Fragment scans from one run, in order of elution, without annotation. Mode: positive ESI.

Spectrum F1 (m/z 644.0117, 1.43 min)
'644.012' '100', '312.805' '13', '467.793' '10', '472.904' '9', '487.174' '9', '272.932' '8', '425.016' '8', '284.992' '7', '549.806' '6', '596.409' '6', '236.971' '5', '540.411' '5', '599.748' '5', '605.831' '5', '202.008' '3'

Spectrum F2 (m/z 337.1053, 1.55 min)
'337.109' '100', '304.794' '17', '131.003' '14', '296.892' '14', '287.079' '11', '207.986' '11', '292.979' '11', '318.850' '11', '331.217' '10', '167.026' '10', '208.915' '10', '210.888' '10', '216.921' '9', '279.310' '9', '218.892' '9', '280.015' '9', '282.942' '9', '243.027' '8', '261.931' '8', '278.945' '7', '279.231' '6', '232.930' '6', '303.850' '5', '251.138' '4', '176.998' '3'

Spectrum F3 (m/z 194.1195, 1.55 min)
'84.961' '100', '148.977' '63', '194.116' '56', '130.966' '38', '135.045' '36', '102.973' '29', '146.974' '26', '174.996' '24', '166.985' '22', '128.987' '18', '82.985' '16', '152.957' '16', '164.999' '16', '166.045' '16', '146.944' '15', '136.050' '14', '91.055' '13', '136.955' '13', '171.967' '12', '146.995' '12', '138.153' '11', '169.964' '11', '153.949' '10', '164.950' '10', '164.983' '9', '108.963' '9', '176.925' '8', '123.042' '8', '135.947' '7', '147.990' '7', '83.031' '4'

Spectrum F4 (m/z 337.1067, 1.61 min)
'337.102' '100', '263.043' '25', '165.987' '15', '84.959' '13', '174.900' '13', '145.071' '12', '294.956' '12', '177.003' '12', '253.118' '11', '164.875' '11', '165.038' '11', '231.053' '9', '149.017' '9', '170.909' '8', '273.945' '8', '189.865' '5', '314.863' '4'

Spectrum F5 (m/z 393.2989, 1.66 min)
'393.297' '100', '192.002' '19', '345.929' '16', '375.922' '15', '84.959' '15', '251.995' '14', '226.925' '14', '206.868' '13', '367.223' '13', '131.004' '12', '207.076' '12', '267.268' '12', '320.971' '12', '306.901' '11', '310.995' '10', '200.924' '8', '308.137' '8', '282.971' '5', '384.855' '5', '317.844' '5', '379.853' '4'

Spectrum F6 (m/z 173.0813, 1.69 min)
'84.961' '100', '173.079' '13', '131.058' '9', '135.938' '8', '137.050' '7', '170.994' '7', '128.984' '7', '145.112' '7', '85.965' '7', '143.996' '7', '131.933' '6', '162.011' '6', '115.966' '6', '144.963' '6', '155.022' '6', '137.098' '5', '120.985' '5', '128.024' '5', '110.975' '5', '147.001' '5', '126.950' '5', '117.001' '4', '155.946' '4'

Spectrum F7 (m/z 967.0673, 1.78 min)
'922.002' '100', '247.931' '31', '677.972' '26', '800.684' '21', '379.897' '18', '115.036' '17', '914.086' '17', '294.891' '17', '739.727' '16', '596.287' '15', '250.913' '14', '303.941' '14', '309.235' '14', '320.928' '14', '707.449' '14', '922.965' '13', '278.971' '12', '664.515' '12', '755.199' '12', '804.909' '12', '897.534' '11', '903.991' '11', '469.900' '10', '592.724' '10', '913.236' '10', '545.936' '10', '809.169' '10', '744.762' '10', '466.008' '9', '908.006' '9', '298.807' '8', '513.939' '8', '710.901' '7', '226.785' '7', '453.942' '5', '561.757' '5'

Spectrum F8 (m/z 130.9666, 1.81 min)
'84.961' '100', '102.971' '11', '120.981' '7', '88.956' '5', '113.062' '5'

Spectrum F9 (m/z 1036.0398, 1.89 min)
'943.994' '100', '526.513' '22', '552.741' '20', '515.669' '19', '944.982' '19', '721.739' '18', '822.880' '17', '880.157' '17', '825.336' '15', '846.771' '15', '360.955' '14', '528.244' '13', '995.452' '13', '113.075' '13', '565.961' '13', '318.855' '12', '693.730' '12', '862.820' '12', '806.641' '12', '777.169' '11', '794.062' '11', '827.660' '11', '1011.136' '11', '359.948' '10', '758.649' '10', '954.523' '10', '1013.944' '10', '867.634' '9', '833.689' '8', '864.694' '8', '948.336' '8', '922.014' '7', '504.229' '7', '355.320' '7', '982.905' '7', '1013.895' '5'

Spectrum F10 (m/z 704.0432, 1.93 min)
'644.014' '100', '632.840' '23', '463.017' '16', '579.996' '16', '131.004' '15', '644.996' '14', '83.024' '14', '337.117' '14', '500.429' '13', '646.050' '13', '484.781' '13', '533.999' '13', '643.889' '13', '414.806' '12', '664.089' '11', '602.007' '11', '346.922' '10', '368.975' '10', '465.936' '10', '646.020' '9', '440.833' '8', '598.917' '8', '559.829' '7', '632.710' '7', '492.166' '6', '422.834' '5', '640.967' '4'

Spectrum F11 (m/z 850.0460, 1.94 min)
'808.000' '100', '809.001' '14', '317.939' '11', '234.963' '9', '614.002' '8', '270.919' '8', '155.002' '8', '675.965' '8', '236.961' '8', '637.559' '7', '338.922' '7', '248.921' '7', '299.926' '7', '348.977' '6', '461.997' '6', '196.981' '5', '808.952' '5', '791.640' '5', '182.967' '5', '389.828' '5', '390.981' '5', '656.349' '5', '710.642' '5', '358.932' '5', '320.841' '5', '808.168' '5', '807.907' '4', '246.934' '4', '247.934' '4', '273.910' '4', '320.920' '4', '382.738' '4', '471.941' '4', '543.973' '4', '696.994' '4', '808.342' '4'

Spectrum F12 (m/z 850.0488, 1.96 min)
'808.000' '100', '809.001' '31', '319.941' '12', '245.938' '9', '359.961' '8', '213.980' '7', '227.926' '7', '320.777' '6', '810.034' '6', '431.940' '6', '635.948' '6', '295.938' '6', '635.405' '6', '171.970' '5', '552.007' '5', '235.982' '5', '310.990' '5', '563.949' '5', '526.730' '5', '671.238' '4', '230.926' '4', '449.956' '4', '543.963' '4', '215.967' '4', '236.964' '4', '247.943' '4', '611.751' '4', '676.984' '4'

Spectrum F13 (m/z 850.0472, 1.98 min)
'808.000' '100', '850.051' '25', '808.995' '13', '245.948' '10', '676.978' '7', '219.160' '7', '809.292' '6', '233.947' '6', '561.980' '6', '461.030' '5', '227.930' '5', '585.371' '5', '411.947' '5', '474.992' '5', '622.040' '5', '629.776' '5', '749.799' '4', '704.252' '4'

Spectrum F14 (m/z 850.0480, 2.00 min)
'808.000' '100', '809.005' '20', '299.931' '9', '210.922' '8', '227.925' '6', '125.023' '6', '563.965' '5', '319.927' '5', '675.980' '5', '648.733' '4', '414.731' '4', '706.731' '4', '502.852' '4'

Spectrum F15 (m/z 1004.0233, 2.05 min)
'943.992' '100', '945.016' '15', '83.022' '9', '764.627' '8', '84.959' '8', '573.320' '8', '955.067' '7', '789.987' '6', '516.728' '6', '622.894' '6', '811.805' '6', '778.684' '6', '680.777' '5', '242.879' '5', '510.988' '5', '252.033' '5', '488.802' '5', '567.940' '5', '922.011' '4', '944.954' '4', '985.001' '4'

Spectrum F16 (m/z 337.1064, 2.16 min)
'337.103' '100', '134.861' '13', '268.848' '13', '324.856' '12', '231.016' '10', '226.886' '10', '230.888' '9', '329.203' '9', '238.956' '8', '173.044' '8', '178.962' '8', '183.034' '8', '236.881' '8', '288.970' '7', '229.012' '7', '162.970' '7', '200.922' '7', '223.051' '6', '215.979' '5'

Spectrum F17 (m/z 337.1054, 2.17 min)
'337.108' '100', '311.054' '13', '242.858' '12', '160.940' '12', '203.021' '10', '295.190' '9', '244.878' '9', '209.015' '8', '271.922' '8', '277.216' '8', '243.862' '8', '250.030' '8', '326.008' '8', '146.974' '7', '228.993' '7', '262.976' '7', '237.876' '7', '123.015' '6', '244.944' '6'

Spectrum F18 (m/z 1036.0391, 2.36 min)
'943.992' '100', '115.037' '34', '536.009' '24', '461.867' '24', '995.958' '22', '118.089' '20', '634.696' '19', '767.203' '17', '365.926' '16', '956.946' '16', '694.591' '15', '143.057' '13', '726.518' '12', '781.761' '12', '847.178' '12', '724.333' '11', '739.716' '11', '773.485' '11', '518.834' '11', '776.669' '11', '1013.939' '11', '696.861' '10', '772.015' '10', '987.938' '10', '944.993' '10', '677.983' '9', '280.803' '8', '1032.763' '8', '806.611' '8', '115.060' '6', '945.996' '5'

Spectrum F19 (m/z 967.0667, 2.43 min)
'922.014' '100', '923.019' '17', '229.923' '16', '852.278' '12', '265.141' '12', '467.747' '11', '919.912' '10', '735.251' '10', '440.971' '9', '785.604' '9', '329.940' '9', '693.344' '9', '943.924' '8', '432.967' '8', '379.099' '7', '382.833' '7', '411.947' '7', '467.823' '7', '922.149' '4'

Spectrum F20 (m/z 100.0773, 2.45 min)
'100.076' '100', '98.038' '11', '94.991' '4'

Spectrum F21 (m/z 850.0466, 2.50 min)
'808.004' '100', '808.999' '33', '227.930' '13', '675.972' '10', '164.961' '9', '246.939' '7', '80.953' '6', '541.969' '6', '577.330' '6', '283.005' '6', '810.004' '6', '431.953' '6', '230.942' '6', '672.952' '6', '259.935' '5', '563.975' '5', '681.653' '5', '115.038' '5', '773.900' '5', '529.098' '4', '569.326' '4', '625.807' '4', '635.976' '4', '698.846' '4'

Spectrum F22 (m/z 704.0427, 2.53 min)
'644.013' '100', '645.002' '19', '238.911' '15', '347.881' '14', '341.908' '13', '406.863' '12', '618.737' '12', '547.908' '12', '542.039' '11', '597.783' '11', '331.896' '10', '270.924' '10', '552.393' '10', '281.843' '9', '653.756' '9', '463.826' '9', '426.881' '8', '297.930' '8', '403.758' '8', '569.840' '8', '591.813' '8', '547.208' '7', '564.864' '7', '665.108' '7', '476.985' '7', '628.688' '6', '507.823' '6', '544.801' '5', '102.116' '5', '223.098' '5'

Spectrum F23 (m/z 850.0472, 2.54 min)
'807.996' '100', '809.005' '23', '850.055' '12', '299.933' '10', '543.950' '9', '409.131' '7', '468.764' '7', '319.933' '6', '487.745' '6', '675.958' '6', '624.391' '6', '807.918' '6', '238.952' '5', '229.894' '5', '491.695' '5', '583.582' '5', '317.932' '5', '496.752' '5', '212.913' '4', '471.982' '4', '555.886' '4', '227.929' '4', '411.943' '4', '596.807' '4'

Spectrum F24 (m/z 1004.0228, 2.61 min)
'944.002' '100', '86.097' '10', '944.995' '9', '944.089' '8', '945.982' '6', '346.887' '6', '737.553' '5', '286.882' '5', '695.992' '5', '84.085' '5', '628.841' '5', '641.753' '5', '729.680' '5'

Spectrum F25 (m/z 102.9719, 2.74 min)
'88.023' '100', '84.961' '87', '79.021' '16', '100.032' '13', '97.030' '11', '102.971' '8'

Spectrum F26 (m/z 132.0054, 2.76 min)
'84.961' '100', '99.025' '11', '98.020' '10', '122.051' '9', '120.981' '7', '132.006' '7', '75.027' '4'

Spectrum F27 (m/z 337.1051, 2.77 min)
'337.104' '100', '311.911' '10', '289.020' '9', '168.968' '9', '286.992' '9', '335.252' '9', '162.930' '8', '180.961' '7', '193.976' '7', '132.966' '7', '304.038' '7', '327.107' '7', '289.060' '6', '131.004' '6', '141.047' '6', '277.848' '5', '324.939' '5', '334.997' '5', '169.009' '3', '289.881' '3'

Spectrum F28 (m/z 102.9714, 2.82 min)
'79.019' '100', '97.029' '60', '88.025' '59', '89.027' '9', '84.962' '9', '97.112' '4'

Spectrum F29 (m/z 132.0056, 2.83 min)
'84.961' '100', '119.038' '19', '97.033' '17', '93.022' '17', '125.967' '16', '104.011' '16', '86.103' '14', '122.019' '11', '102.972' '8'

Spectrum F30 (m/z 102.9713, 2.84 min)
'88.025' '100', '97.030' '50', '79.020' '40', '102.974' '12', '89.028' '12', '84.940' '8', '92.011' '8', '100.028' '8'

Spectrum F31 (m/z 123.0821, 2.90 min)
'123.083' '100', '113.967' '8', '99.949' '4', '84.962' '3', '105.934' '3', '88.100' '3', '88.023' '2'

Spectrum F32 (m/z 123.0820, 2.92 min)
'123.082' '100', '88.025' '15', '97.031' '10', '79.019' '5', '109.037' '2', '103.958' '2', '98.939' '1'

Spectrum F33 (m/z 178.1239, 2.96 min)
'178.124' '100', '131.003' '51', '150.017' '35', '91.055' '21', '149.011' '21', '119.050' '20', '159.949' '14', '135.944' '10', '128.951' '9', '130.968' '8', '153.955' '8', '158.001' '8', '167.013' '8', '84.959' '6', '117.932' '6'

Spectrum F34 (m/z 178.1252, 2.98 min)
'178.124' '100', '131.002' '34', '152.047' '22', '149.015' '19', '165.012' '13', '172.954' '12', '112.992' '11', '140.962' '11', '130.964' '10', '167.020' '9', '91.057' '9', '74.976' '9', '107.951' '9', '167.988' '8', '84.962' '8', '132.005' '8', '160.967' '8', '150.014' '7', '119.049' '7', '133.006' '7', '114.952' '7', '121.064' '5', '167.123' '4', '143.006' '3'

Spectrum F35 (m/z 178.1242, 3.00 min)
'178.123' '100', '131.004' '21', '149.012' '13', '119.051' '13', '167.028' '11', '159.961' '6', '122.023' '6', '158.962' '6', '166.997' '6', '91.054' '5', '144.019' '5', '84.960' '5', '157.025' '5', '112.992' '5', '97.993' '4', '132.004' '4', '150.012' '3', '158.905' '3', '112.027' '2'

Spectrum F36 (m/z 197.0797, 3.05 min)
'197.078' '100', '125.020' '34', '123.042' '27', '139.038' '24', '172.998' '21', '133.972' '20', '83.012' '19', '108.964' '18', '167.919' '17', '96.985' '17', '111.100' '16', '125.964' '16', '150.092' '16', '184.012' '16', '146.020' '16', '138.068' '15', '170.971' '15', '181.129' '15', '180.073' '15', '190.962' '14', '119.025' '14', '183.920' '14', '167.974' '12', '168.026' '12', '171.962' '12', '121.106' '12', '174.989' '12', '137.057' '10', '161.060' '10', '118.941' '5'

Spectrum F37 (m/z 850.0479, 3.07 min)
'807.997' '100', '808.998' '28', '675.971' '14', '850.045' '13', '583.968' '12', '227.922' '11', '246.945' '10', '245.941' '10', '153.988' '9', '319.948' '9', '449.965' '8', '454.928' '8', '231.067' '8', '431.946' '8', '808.926' '8', '131.964' '8', '458.773' '8', '228.915' '7', '741.734' '7', '842.627' '7', '195.098' '7', '434.951' '7', '234.960' '7', '338.916' '7', '227.074' '7', '328.961' '7', '523.901' '7', '563.974' '7', '610.174' '7', '727.023' '7', '240.905' '6', '248.917' '6', '248.965' '6', '564.979' '6', '676.973' '6', '246.981' '6'

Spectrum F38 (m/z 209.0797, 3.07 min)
'209.081' '100', '131.003' '25', '163.001' '15', '187.034' '14', '184.988' '12', '184.964' '12', '121.067' '11', '166.003' '11', '149.065' '11', '202.998' '11', '163.975' '10', '167.054' '10', '113.968' '10', '125.986' '9', '120.044' '9', '121.029' '9', '150.937' '8', '134.056' '5', '97.991' '3'

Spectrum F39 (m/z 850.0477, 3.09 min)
'807.998' '100', '809.013' '32', '850.044' '28', '175.993' '12', '675.968' '10', '451.951' '9', '409.841' '9', '442.411' '8', '616.846' '8', '328.984' '8', '408.807' '7', '235.926' '7', '255.957' '7', '603.777' '7', '523.734' '6', '527.692' '6', '566.948' '6', '242.993' '6', '345.995' '6', '677.969' '6', '543.979' '6', '204.085' '5', '237.964' '5', '430.005' '5', '745.857' '5', '267.921' '5', '588.864' '5', '697.720' '5', '185.953' '5', '247.926' '5', '376.958' '5', '416.832' '5', '228.912' '5', '245.929' '5', '315.937' '5', '507.793' '5'

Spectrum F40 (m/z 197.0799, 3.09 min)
'197.082' '100', '124.044' '15', '166.996' '15', '85.070' '14', '156.059' '13', '125.028' '13', '154.971' '12', '172.980' '11', '174.074' '11', '158.960' '10', '168.039' '10', '170.923' '10', '88.953' '9', '136.930' '9', '191.990' '5', '155.988' '4'

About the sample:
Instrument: maXis 4G
Study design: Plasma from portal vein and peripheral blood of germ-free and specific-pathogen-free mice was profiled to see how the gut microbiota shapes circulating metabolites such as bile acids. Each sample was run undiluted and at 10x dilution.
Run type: blank
Data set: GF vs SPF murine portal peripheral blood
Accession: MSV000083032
